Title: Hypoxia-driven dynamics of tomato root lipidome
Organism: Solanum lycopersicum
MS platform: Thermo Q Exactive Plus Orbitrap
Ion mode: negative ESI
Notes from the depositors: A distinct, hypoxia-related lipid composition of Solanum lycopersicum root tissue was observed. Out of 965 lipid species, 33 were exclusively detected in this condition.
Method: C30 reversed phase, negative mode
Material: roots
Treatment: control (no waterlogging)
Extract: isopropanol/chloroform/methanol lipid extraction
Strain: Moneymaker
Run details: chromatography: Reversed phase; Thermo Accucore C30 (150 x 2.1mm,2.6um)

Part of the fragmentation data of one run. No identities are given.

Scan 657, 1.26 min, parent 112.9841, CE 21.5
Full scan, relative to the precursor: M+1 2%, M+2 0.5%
peaks = [(68.9942, 999), (112.9841, 103)]

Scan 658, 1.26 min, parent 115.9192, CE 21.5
peaks = [(70.4786, 23), (99.9242, 102), (115.9192, 999)]

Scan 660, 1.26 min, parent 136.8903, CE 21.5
peaks = [(99.9241, 7), (136.8904, 999)]

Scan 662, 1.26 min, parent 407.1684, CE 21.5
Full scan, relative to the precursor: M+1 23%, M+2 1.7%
peaks = [(68.9941, 70), (70.8461, 28), (112.9841, 999)]

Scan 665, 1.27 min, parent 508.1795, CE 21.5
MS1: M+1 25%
peaks = [(68.9941, 84), (112.9841, 999)]

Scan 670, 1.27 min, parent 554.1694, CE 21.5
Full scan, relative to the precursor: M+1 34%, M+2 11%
peaks = [(100.9320, 107), (115.9192, 322), (158.9743, 999)]

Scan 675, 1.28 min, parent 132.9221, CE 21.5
peaks = [(100.9320, 64), (115.9192, 999), (116.9193, 53), (132.9220, 191)]

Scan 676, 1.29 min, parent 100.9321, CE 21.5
peaks = [(70.0520, 50), (83.9293, 6), (100.9320, 999)]

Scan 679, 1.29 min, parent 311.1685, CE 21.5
peaks = [(72.0416, 6), (139.1115, 40), (171.1016, 205), (183.0119, 7), (185.1174, 17), (201.1125, 47), (211.1335, 12), (265.1480, 10), (267.1973, 7), (275.2019, 25), (289.1212, 8), (293.2122, 86), (311.1685, 999)]

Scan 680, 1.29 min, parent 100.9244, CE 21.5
peaks = [(99.9242, 365), (100.8976, 8), (100.9245, 456), (100.9321, 999), (100.9637, 6)]

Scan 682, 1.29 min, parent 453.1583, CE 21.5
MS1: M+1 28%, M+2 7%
peaks = [(53.0217, 45), (100.9322, 143), (115.9191, 437), (158.9743, 999), (221.8578, 50)]

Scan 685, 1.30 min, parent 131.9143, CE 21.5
peaks = [(99.9243, 137), (100.9320, 58), (115.9193, 999)]

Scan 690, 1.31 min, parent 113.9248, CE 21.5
peaks = [(68.9942, 239), (69.9975, 211), (71.9842, 12), (97.9296, 101), (113.9248, 999)]

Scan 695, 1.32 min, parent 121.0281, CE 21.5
peaks = [(54.0464, 20), (62.0032, 19), (73.8752, 25), (109.9459, 23), (121.0280, 999)]

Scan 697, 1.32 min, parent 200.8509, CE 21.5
peaks = [(59.0124, 76), (99.9241, 999)]

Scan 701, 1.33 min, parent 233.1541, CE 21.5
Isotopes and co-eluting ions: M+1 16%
peaks = [(69.0875, 302), (69.0918, 201), (233.1542, 999)]

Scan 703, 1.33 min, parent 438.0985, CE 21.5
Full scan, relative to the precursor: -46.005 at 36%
peaks = [(99.9244, 380), (115.9194, 502), (144.9223, 748), (393.1013, 999), (415.7317, 182)]

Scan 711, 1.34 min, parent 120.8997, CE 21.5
peaks = [(70.1034, 999), (71.0832, 432)]

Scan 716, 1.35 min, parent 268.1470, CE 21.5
peaks = [(59.0122, 15), (224.1715, 16), (268.1459, 999)]

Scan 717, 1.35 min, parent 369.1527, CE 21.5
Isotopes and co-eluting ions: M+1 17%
peaks = [(68.9943, 101), (69.9466, 41), (78.8992, 52), (112.9841, 999), (137.8286, 44)]

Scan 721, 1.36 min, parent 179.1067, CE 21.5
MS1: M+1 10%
peaks = [(179.0739, 7), (179.1067, 999), (179.1326, 5), (179.1393, 7)]

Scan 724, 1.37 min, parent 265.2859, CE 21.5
peaks = [(96.9583, 999)]

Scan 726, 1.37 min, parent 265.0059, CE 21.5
peaks = [(96.9582, 999)]

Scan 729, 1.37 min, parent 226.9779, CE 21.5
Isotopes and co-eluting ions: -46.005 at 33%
peaks = [(68.9941, 67), (105.9185, 40), (112.9841, 999), (197.8571, 52), (209.0183, 45)]

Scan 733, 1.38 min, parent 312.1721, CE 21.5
peaks = [(81.0771, 31), (171.1016, 114), (172.1052, 76), (276.2033, 35), (294.2151, 75), (312.1720, 999)]

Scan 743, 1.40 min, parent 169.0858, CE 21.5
peaks = [(54.9717, 57), (70.0604, 706), (71.0484, 96), (125.0957, 999), (134.8932, 85), (169.0860, 472)]

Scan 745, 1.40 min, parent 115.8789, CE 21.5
peaks = [(70.6996, 165), (99.9242, 999)]

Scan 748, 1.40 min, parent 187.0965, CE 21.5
peaks = [(72.9992, 36), (97.9297, 58), (98.9374, 86), (99.9243, 124), (112.0956, 39), (113.9248, 241), (115.9187, 44), (125.0958, 303), (141.1272, 49), (142.9279, 58), (156.8656, 32), (159.8927, 53), (187.0967, 999)]

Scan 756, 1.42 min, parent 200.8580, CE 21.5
peaks = [(99.9242, 77), (200.8584, 999)]

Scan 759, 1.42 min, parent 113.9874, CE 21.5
peaks = [(68.9941, 999), (69.9975, 823), (97.9296, 603), (113.9874, 202)]

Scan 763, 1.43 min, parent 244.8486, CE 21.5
peaks = [(56.0395, 32), (99.9241, 191), (144.1261, 34), (180.9879, 60), (189.1381, 34), (200.8580, 999)]

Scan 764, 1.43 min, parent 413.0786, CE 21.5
peaks = [(154.8939, 186), (265.1475, 999), (321.0681, 82), (353.0530, 35), (367.0721, 60)]

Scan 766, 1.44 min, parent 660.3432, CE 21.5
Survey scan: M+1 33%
peaks = [(69.9518, 65), (69.9559, 259), (139.9114, 24), (246.2640, 28), (265.1479, 999), (282.8047, 28), (333.1660, 29)]

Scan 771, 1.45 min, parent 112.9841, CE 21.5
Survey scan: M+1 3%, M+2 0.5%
peaks = [(68.9942, 999), (70.5053, 22), (112.9841, 98)]

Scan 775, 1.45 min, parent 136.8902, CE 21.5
peaks = [(93.0329, 37), (93.0442, 15), (116.0836, 16), (136.8904, 999)]

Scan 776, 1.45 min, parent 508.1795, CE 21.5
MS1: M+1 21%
peaks = [(68.9942, 73), (70.9015, 54), (112.9841, 999)]

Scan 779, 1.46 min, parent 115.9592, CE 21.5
peaks = [(99.9242, 999), (115.9595, 65)]

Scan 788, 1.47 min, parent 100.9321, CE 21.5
peaks = [(70.0502, 9), (70.0544, 31), (100.9321, 999)]

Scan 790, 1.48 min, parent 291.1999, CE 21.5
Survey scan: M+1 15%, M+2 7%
peaks = [(79.9569, 13), (291.1996, 999)]

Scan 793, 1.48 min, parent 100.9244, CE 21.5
peaks = [(99.9242, 379), (100.8976, 7), (100.9245, 339), (100.9321, 999), (100.9633, 7)]

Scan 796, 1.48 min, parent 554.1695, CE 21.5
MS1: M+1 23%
peaks = [(100.9318, 137), (115.9191, 297), (158.9742, 999), (250.2203, 23), (272.2915, 26), (287.0116, 25), (390.7944, 21), (406.3140, 21)]

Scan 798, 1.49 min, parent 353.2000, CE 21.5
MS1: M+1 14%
peaks = [(63.6224, 17), (68.3375, 20), (70.2493, 179), (70.3959, 20), (86.3390, 18), (90.4424, 16), (97.2681, 21), (108.4012, 18), (353.2000, 999)]

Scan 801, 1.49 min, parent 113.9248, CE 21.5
peaks = [(68.9942, 148), (69.9976, 125), (97.9298, 107), (113.9248, 999)]

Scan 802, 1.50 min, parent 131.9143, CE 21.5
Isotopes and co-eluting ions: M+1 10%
peaks = [(70.0656, 84), (99.9244, 98), (100.9321, 63), (115.9192, 999)]

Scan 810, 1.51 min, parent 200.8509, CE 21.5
peaks = [(99.9242, 999)]

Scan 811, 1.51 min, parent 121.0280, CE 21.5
peaks = [(53.1375, 28), (69.5906, 120), (69.5948, 360), (97.2681, 39), (121.0280, 999)]

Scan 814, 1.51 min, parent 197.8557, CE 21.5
peaks = [(59.5280, 27), (69.7730, 386), (97.2682, 30), (100.2523, 24), (131.0299, 24), (151.3067, 26), (170.8879, 30), (197.8557, 999)]

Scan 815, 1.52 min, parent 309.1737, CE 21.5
peaks = [(155.1063, 45), (171.1014, 24), (185.1172, 29), (193.1218, 25), (209.1194, 37), (265.2174, 34), (291.1967, 231), (309.1739, 999)]

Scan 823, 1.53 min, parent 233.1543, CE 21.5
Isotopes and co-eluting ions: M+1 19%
peaks = [(52.9141, 9), (144.0555, 8), (190.8427, 10), (209.0119, 9), (233.1542, 999)]

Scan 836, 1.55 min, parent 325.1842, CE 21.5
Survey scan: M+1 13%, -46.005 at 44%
peaks = [(50.0405, 13), (126.0984, 14), (129.8558, 14), (164.0056, 14), (184.9942, 14), (325.1841, 999)]

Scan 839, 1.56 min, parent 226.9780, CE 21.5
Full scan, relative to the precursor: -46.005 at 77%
peaks = [(68.9943, 79), (112.9841, 999), (115.9194, 57), (158.9744, 72), (180.9109, 51), (182.8698, 55), (197.8552, 72)]

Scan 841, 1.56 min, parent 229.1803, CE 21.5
peaks = [(59.0122, 346), (60.0101, 73), (99.9243, 70), (112.9840, 244), (169.8135, 69), (182.9876, 765), (184.8628, 619), (185.8636, 145), (196.9149, 331), (199.8499, 999), (200.8500, 127), (202.8734, 131), (229.1803, 839)]

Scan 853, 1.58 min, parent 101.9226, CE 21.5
peaks = [(70.0603, 158), (99.9242, 999), (101.9225, 458)]

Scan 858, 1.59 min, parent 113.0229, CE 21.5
peaks = [(68.9942, 999), (69.5637, 31)]

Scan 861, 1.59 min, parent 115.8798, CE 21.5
peaks = [(69.6228, 98), (69.6272, 258), (99.9242, 999), (115.8808, 54)]

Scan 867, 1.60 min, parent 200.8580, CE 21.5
peaks = [(99.9241, 72), (200.8583, 999)]

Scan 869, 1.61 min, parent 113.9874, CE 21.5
peaks = [(55.9588, 46), (68.9942, 999), (69.9975, 808), (97.9297, 792), (108.0348, 59), (113.9875, 138)]

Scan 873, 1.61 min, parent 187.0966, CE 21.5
peaks = [(97.9299, 80), (98.9376, 64), (99.9243, 138), (113.9248, 263), (125.0957, 405), (158.8918, 72), (169.0859, 62), (187.0965, 999)]

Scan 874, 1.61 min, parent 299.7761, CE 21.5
peaks = [(101.0589, 23), (106.8454, 19), (112.9838, 26), (199.8507, 105), (255.1604, 33), (266.2005, 28), (299.7761, 999)]

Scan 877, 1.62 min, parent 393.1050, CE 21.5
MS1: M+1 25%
peaks = [(100.9324, 43), (115.9193, 44), (116.9271, 205), (176.0359, 24), (180.8893, 999), (188.0270, 31), (199.8503, 36), (300.2081, 27), (313.1477, 68), (393.1020, 300)]

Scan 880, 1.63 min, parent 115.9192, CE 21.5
peaks = [(99.9242, 99), (115.9192, 999)]

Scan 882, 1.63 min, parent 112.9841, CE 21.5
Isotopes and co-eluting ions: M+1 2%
peaks = [(68.9942, 999), (112.9841, 104)]

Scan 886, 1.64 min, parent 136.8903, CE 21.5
peaks = [(93.0331, 27), (99.9243, 15), (136.8904, 999)]

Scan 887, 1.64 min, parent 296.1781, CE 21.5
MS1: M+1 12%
peaks = [(114.8706, 14), (140.0668, 13), (200.8576, 51), (296.1789, 999)]

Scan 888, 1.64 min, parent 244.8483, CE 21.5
peaks = [(68.0677, 22), (99.9242, 178), (157.9015, 24), (180.9882, 47), (200.8580, 999)]

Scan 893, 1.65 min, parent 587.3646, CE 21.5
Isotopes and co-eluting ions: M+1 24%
peaks = [(111.0189, 24), (256.1724, 26), (272.1554, 23), (293.1790, 999), (293.2299, 31)]

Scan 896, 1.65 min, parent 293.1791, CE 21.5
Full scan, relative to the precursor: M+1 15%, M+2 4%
peaks = [(96.9592, 7), (293.1790, 999)]

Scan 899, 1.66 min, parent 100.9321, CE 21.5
peaks = [(70.0539, 44), (83.9292, 6), (100.9321, 999)]

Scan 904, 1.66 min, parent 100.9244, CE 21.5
peaks = [(99.9242, 344), (100.9016, 7), (100.9245, 296), (100.9321, 999), (100.9660, 7)]

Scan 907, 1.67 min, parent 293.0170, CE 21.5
peaks = [(96.9582, 999)]

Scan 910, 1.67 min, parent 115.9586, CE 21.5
peaks = [(99.9242, 999), (115.9573, 56)]

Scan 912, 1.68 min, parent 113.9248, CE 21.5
peaks = [(52.9857, 6), (68.9942, 137), (69.9975, 144), (97.9297, 106), (113.9248, 999)]

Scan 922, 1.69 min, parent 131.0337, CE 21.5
peaks = [(71.9442, 39), (87.0437, 88), (98.9377, 60), (99.9243, 455), (107.0616, 33), (113.9248, 999)]

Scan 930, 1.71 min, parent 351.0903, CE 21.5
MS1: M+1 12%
peaks = [(71.0614, 70), (99.9242, 368), (131.9142, 999), (351.0914, 34)]
